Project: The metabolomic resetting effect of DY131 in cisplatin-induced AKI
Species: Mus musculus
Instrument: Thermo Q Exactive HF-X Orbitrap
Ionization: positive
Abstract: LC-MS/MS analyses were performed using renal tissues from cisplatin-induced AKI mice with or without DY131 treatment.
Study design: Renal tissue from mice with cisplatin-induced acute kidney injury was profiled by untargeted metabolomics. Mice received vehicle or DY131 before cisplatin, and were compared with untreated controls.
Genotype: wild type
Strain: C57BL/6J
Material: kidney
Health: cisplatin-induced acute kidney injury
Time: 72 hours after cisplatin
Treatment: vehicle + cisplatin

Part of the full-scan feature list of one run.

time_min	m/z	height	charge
0.57	648.6	1.0e6	1
0.57	546.5	7.8e5	1
0.57	502.3	7.4e5	-
0.57	626.6	5.2e5	1
0.57	644.6	4.6e5	-
0.58	518.5	1.2e7	1
0.58	536.5	6.7e6	1
0.58	520.5	5.9e6	1
0.58	538.5	3.4e6	1
0.58	264.3	5.9e5	1
0.58	256.3	5.1e5	-
0.60	296.3	2.8e6	-
0.60	298.3	1.6e6	-
0.60	280.3	1.3e6	1
0.60	294.2	6.2e5	-
0.61	385.3	3.2e7	1
0.61	884.5	5.2e6	1
0.61	146.1	5.0e6	1
0.61	361.3	3.1e6	-
0.61	180.1	2.4e6	-
0.61	838.6	1.5e6	-
0.61	120.1	1.1e6	-
0.61	228.2	7.3e5	-
0.61	860.6	6.2e5	-
0.61	91.1	4.6e5	-
0.61	118.1	4.6e5	-
0.63	337.3	2.3e7	1
0.63	339.3	1.1e7	1
0.63	288.3	6.7e6	1
0.63	577.5	6.6e6	1
0.63	316.3	3.1e6	1
0.63	132.1	1.6e6	-
0.63	575.5	1.6e6	-
0.63	311.3	9.5e5	-
0.63	155.1	8.9e5	1
0.63	408.4	8.7e5	-
0.63	208.2	7.4e5	-
0.63	601.5	6.9e5	-
0.63	335.3	5.5e5	-
0.63	313.3	5.1e5	-
0.64	792.6	8.0e7	1
0.64	818.6	2.0e7	1
0.64	834.6	9.6e6	1
0.64	832.6	7.9e6	1
0.64	830.6	6.3e6	1
0.64	790.6	4.6e6	1
0.64	774.5	1.6e6	1
0.64	102.1	1.5e6	-
0.64	184.1	1.2e6	-
0.64	778.6	1.1e6	-
0.64	772.5	7.0e5	-
0.64	773.5	5.7e5	-
0.64	752.6	5.6e5	-
0.64	344.3	5.4e5	-
0.66	806.6	5.0e7	1
0.66	810.6	1.5e7	1
0.66	768.6	7.1e6	1
0.66	766.6	4.7e6	1
0.66	750.5	1.3e6	1
0.66	748.5	1.2e6	1
0.67	782.6	2.9e7	1
0.67	784.6	1.3e7	1
0.67	786.6	8.2e6	1
0.67	780.5	1.6e6	-
0.67	804.5	1.5e6	-
0.67	724.5	1.3e6	1
0.67	764.5	9.6e5	-
0.69	744.6	1.9e6	1
0.76	385.3	2.2e6	-
0.79	337.3	4.4e6	1
0.79	339.3	1.8e6	1
0.81	122.1	1.9e6	-
0.82	104.1	1.8e6	-
0.84	173.1	4.6e5	-
0.85	134.1	1.3e6	-
0.87	90.1	1.5e6	-
0.87	175.1	6.7e5	1
0.93	762.6	5.4e5	-
0.94	108.1	9.6e6	1
0.94	125.1	2.7e6	1
0.94	295.1	8.0e5	-
0.96	316.3	7.5e5	-
0.99	288.3	3.0e6	1
1.00	134.1	6.1e6	1
1.02	123.1	3.9e8	1
1.02	758.6	2.2e7	1
1.02	164.1	3.0e6	-
1.02	119.1	1.7e6	-
1.02	274.3	8.1e5	-
1.02	80.0	7.4e5	-
1.02	127.1	5.1e5	-
1.03	760.6	7.5e6	1
1.03	732.6	1.6e6	1
1.03	120.1	1.2e6	-
1.03	184.1	6.9e5	-
1.03	246.2	6.3e5	-
1.05	816.6	2.6e6	1
1.05	756.6	1.3e6	-
1.05	577.5	1.2e6	-
1.05	854.6	8.4e5	1
1.06	818.6	7.0e6	1
1.06	130.1	1.6e6	-
1.06	87.1	7.0e5	-
1.08	834.6	3.9e6	1
1.08	832.6	3.3e6	1
1.08	734.6	3.1e6	1
1.08	830.6	2.5e6	1
1.08	748.5	8.7e5	1
1.09	792.6	2.7e7	1
1.09	810.6	6.2e6	1
1.09	808.6	5.9e6	1
1.09	790.6	1.8e6	-
1.09	774.5	1.0e6	1
1.09	750.5	9.0e5	-
1.14	795.6	1.1e6	-
1.17	804.5	5.4e5	-
1.23	234.2	5.4e5	-
1.27	101.1	4.8e5	-
1.29	791.6	6.1e5	-
1.29	97.0	5.0e5	-
1.30	111.1	1.3e7	1
1.30	110.1	9.7e5	-
1.35	147.1	1.0e6	-
1.39	282.3	4.6e6	1
1.39	300.3	3.5e6	1
1.41	153.1	6.0e6	1
1.42	177.1	9.8e5	-
1.45	280.3	2.5e6	1
1.45	74.1	5.6e5	-
1.51	161.1	7.9e5	-
1.53	250.1	2.7e6	1
1.57	298.1	3.8e6	1
1.59	136.1	1.4e6	-
1.61	151.1	7.2e5	-
1.64	128.1	4.5e6	-
1.71	87.1	6.7e5	-
1.91	246.2	5.9e5	1
2.01	113.1	9.8e5	-
2.07	785.6	4.4e6	-
2.07	764.5	8.9e5	-
2.07	780.5	8.1e5	-
2.09	787.6	3.6e6	-
2.09	740.5	1.8e6	-
2.15	788.6	1.5e6	-
2.15	757.6	7.9e5	-
2.16	145.0	1.8e6	-
2.16	147.0	8.7e5	-
2.16	741.5	8.2e5	-
2.19	87.1	5.7e5	-
2.22	789.6	5.0e5	-
2.24	744.6	2.2e6	-
2.32	758.6	2.9e7	1
2.32	756.6	1.5e6	-
2.32	745.6	1.0e6	1
2.33	760.6	1.2e7	1
2.33	732.6	2.2e6	1
2.33	742.5	1.1e6	1
2.35	87.1	6.6e5	-
2.41	734.6	7.0e6	1
2.41	730.5	4.6e5	-
2.44	716.5	4.8e5	-
2.45	706.5	4.4e5	1
2.47	235.1	6.1e5	1
2.50	150.1	4.4e5	-
2.51	101.1	4.8e5	-
2.54	97.0	4.4e5	-
2.57	181.0	9.6e5	-
2.57	204.1	8.5e5	-
2.57	87.1	7.0e5	-
2.57	191.1	5.3e5	-
2.59	368.4	4.4e5	1
2.60	151.1	6.7e5	-
2.62	154.1	3.4e6	1
2.62	170.1	5.6e5	-
2.63	222.1	4.4e5	-
2.65	878.6	9.2e5	1
2.66	816.6	8.1e6	1
2.66	854.6	3.0e6	1
2.66	87.1	5.1e5	-
2.68	814.6	1.9e6	-
2.68	318.3	5.0e5	-
2.69	774.5	5.6e6	1
2.71	818.6	2.1e7	1
2.71	790.6	4.3e6	1
2.71	750.5	3.7e6	1
2.71	772.5	2.0e6	1
2.72	832.6	9.4e6	1
2.72	748.5	4.0e6	1
2.72	752.6	2.2e6	1
2.74	834.6	1.2e7	1
2.74	830.6	7.7e6	1
2.74	139.0	5.5e5	-
2.75	792.6	1.0e8	1
2.75	810.6	2.7e7	1
2.75	724.5	5.5e6	1
2.77	806.6	8.9e7	1
2.77	804.5	2.6e6	-
2.78	768.6	1.5e7	1
2.78	778.6	1.6e6	-
2.80	782.6	7.7e7	1
2.80	766.5	1.0e7	1
2.80	837.6	1.3e6	-
2.80	726.5	1.2e6	1
2.80	627.5	9.2e5	1
2.81	780.5	4.8e6	1
2.81	625.5	7.6e5	-
2.83	784.6	6.0e7	1
2.83	786.6	4.9e7	1
2.83	764.5	5.2e6	-
2.83	700.5	5.8e5	-
2.84	740.5	8.9e6	1
2.84	772.6	1.4e6	1
2.84	599.5	8.1e5	1
2.86	760.6	5.7e7	1
2.86	744.6	1.1e7	1
2.86	756.6	7.8e6	1
2.86	746.6	4.2e6	1
2.86	184.1	1.8e6	-
2.86	754.5	7.7e5	-
2.87	758.6	1.5e8	1
2.87	145.0	1.2e6	-
2.87	147.0	5.2e5	-
2.89	732.6	1.4e7	1
2.89	742.5	5.1e6	1
2.89	720.6	1.3e6	1
2.89	702.5	7.5e5	1
2.90	734.6	4.9e7	1
2.90	730.5	3.1e6	1
2.92	716.5	4.4e6	1
2.92	575.5	5.5e5	1
2.93	706.5	3.8e6	1
2.93	774.6	7.3e5	1
2.95	257.1	5.2e5	-
2.95	102.1	4.9e5	-
2.96	222.1	1.0e6	-
2.98	111.1	4.2e6	1
2.98	181.0	2.4e6	1
2.98	165.1	8.1e5	-
2.99	128.1	1.8e6	-
3.01	154.1	4.5e5	-
3.02	336.1	9.0e5	-
3.04	866.6	2.2e6	1
3.06	137.0	3.7e8	1
3.06	273.1	3.2e6	-
3.06	159.0	2.5e6	-
3.06	110.0	7.3e5	-
3.06	200.0	4.5e5	-
3.08	114.1	3.0e8	1
3.08	250.1	1.5e7	1
3.08	227.1	1.3e7	1
3.08	178.1	2.6e6	-
3.08	838.6	8.1e5	-
3.09	404.1	3.3e6	1
3.09	175.0	7.2e5	-
3.09	114.4	7.1e5	-
3.09	119.0	7.1e5	-
3.11	268.1	2.9e8	1
3.11	136.1	7.6e7	-
3.11	177.1	4.7e5	-
3.12	128.1	2.6e6	-
3.14	713.1	1.9e6	-
3.14	715.1	1.4e6	-
3.14	168.0	1.1e6	-
3.14	709.1	8.3e5	-
3.14	717.1	8.2e5	-
3.14	719.1	4.5e5	-
3.15	126.0	1.1e6	-
3.17	338.0	4.3e5	-
3.18	711.1	1.4e6	-
3.21	240.1	4.4e5	-
3.23	198.0	6.4e5	-
3.24	331.2	2.5e6	1
3.28	482.4	4.8e5	1
3.28	272.1	4.5e5	-
3.31	181.0	4.1e6	1
3.31	123.1	2.6e6	-
3.31	165.1	1.4e6	-
3.31	456.4	9.2e5	1
3.31	248.1	7.1e5	-
3.31	122.1	6.2e5	-
3.31	480.4	5.6e5	1
3.32	701.6	6.9e6	1
3.32	128.1	4.0e6	-
3.32	454.4	2.5e6	1
3.32	226.1	2.0e6	1
3.32	112.1	1.4e6	-
3.32	145.0	6.4e5	1
3.34	448.3	2.5e6	1
3.34	222.1	1.6e6	1
3.34	452.4	1.2e6	-
3.35	428.4	9.1e6	1
3.37	426.4	1.0e7	1
3.37	175.1	9.9e5	-
3.38	811.7	6.5e6	1
3.38	813.7	5.4e6	1
3.38	122.1	7.4e5	-
3.38	317.2	5.6e5	1
3.40	424.3	4.5e6	1
3.40	785.6	2.9e6	1
3.40	809.7	1.1e6	1
3.40	162.1	5.8e5	-
3.40	799.7	5.4e5	1
3.41	400.3	2.1e7	1
3.41	159.1	3.3e6	-
3.41	257.0	2.9e6	-
3.41	336.1	6.3e5	1
3.41	249.1	5.1e5	-
3.41	783.6	4.4e5	-
3.43	166.1	1.1e7	1
3.43	164.1	2.1e6	-
3.43	398.3	1.9e6	1
3.43	757.6	8.4e5	-
3.43	759.6	6.6e5	-
3.44	450.3	5.5e5	1
3.46	190.0	3.6e6	1
3.46	731.6	1.5e6	1
3.46	729.6	1.3e6	1
3.46	396.3	7.6e5	1
3.47	372.3	3.3e6	1
3.49	703.6	6.4e7	1
3.49	701.6	2.8e7	1
3.49	184.1	4.0e6	1
3.49	370.3	1.1e6	1
3.49	725.6	6.9e5	1
3.50	689.6	1.3e6	1
3.52	142.0	2.5e6	-
3.52	675.5	7.8e5	1
3.52	124.0	5.8e5	-
3.52	860.6	5.0e5	1
3.53	568.3	7.2e6	1
3.53	206.0	1.9e6	-
3.53	137.0	1.6e6	-
3.55	544.3	7.0e6	1
3.55	506.4	1.1e6	1
3.56	344.3	5.5e5	-
3.58	522.4	1.0e7	-
3.58	128.1	3.9e6	-
3.59	520.3	2.0e7	1
3.59	627.5	8.0e6	1
3.59	904.6	2.7e6	1
3.59	480.3	2.0e6	1
3.59	625.5	1.9e6	1
3.59	887.6	1.3e6	1
3.59	651.5	8.1e5	1
3.59	902.6	6.7e5	1
3.61	496.3	1.7e7	-
3.61	623.5	9.7e5	-
3.61	466.3	8.5e5	1
3.62	464.3	2.2e6	1
3.62	599.5	1.4e6	1
3.62	100.1	8.1e5	-
3.62	552.4	6.1e5	-
3.64	524.4	5.6e7	-
3.64	502.3	2.6e6	1
3.64	538.4	1.0e6	1
3.64	836.5	8.4e5	1
3.64	361.3	7.5e5	-
3.64	550.4	6.7e5	-
3.64	259.1	5.1e5	-
3.65	812.5	4.6e6	1
3.65	438.3	2.1e6	1
3.65	601.5	6.5e5	1
3.65	810.5	6.2e5	1
3.65	462.3	6.2e5	-
3.65	104.1	4.5e5	-
3.67	524.4	1.3e8	1
3.67	141.1	1.7e6	1
3.67	546.4	9.0e5	1
3.67	603.5	8.6e5	1
3.68	522.4	1.5e7	1
3.68	784.5	1.3e6	1
3.70	510.4	3.1e6	1
3.70	216.1	2.1e6	-
3.70	575.5	6.8e5	1
3.70	1019.7	4.9e5	1
3.71	442.4	1.5e6	1
3.71	788.5	8.8e5	1
3.71	444.4	7.8e5	-
3.73	496.3	2.0e8	1
3.73	991.7	3.8e6	1
3.73	518.3	2.0e6	-
3.73	534.3	7.5e5	-
3.73	104.1	6.1e5	-
3.73	478.3	5.8e5	-
3.73	790.6	4.3e5	1
3.74	508.4	3.7e6	1
3.74	146.1	1.4e6	-
3.74	494.3	1.3e6	1
3.76	214.1	1.7e6	1
3.76	440.3	8.8e5	-
3.76	506.4	7.1e5	-
3.76	341.3	4.9e5	-
3.77	483.4	8.3e6	1
3.77	480.3	3.9e6	-
3.77	416.3	2.7e6	1
3.77	216.1	2.6e6	-
3.77	130.1	1.4e6	-
3.77	414.3	9.4e5	-
3.77	504.3	6.8e5	-
3.80	454.3	3.7e6	1
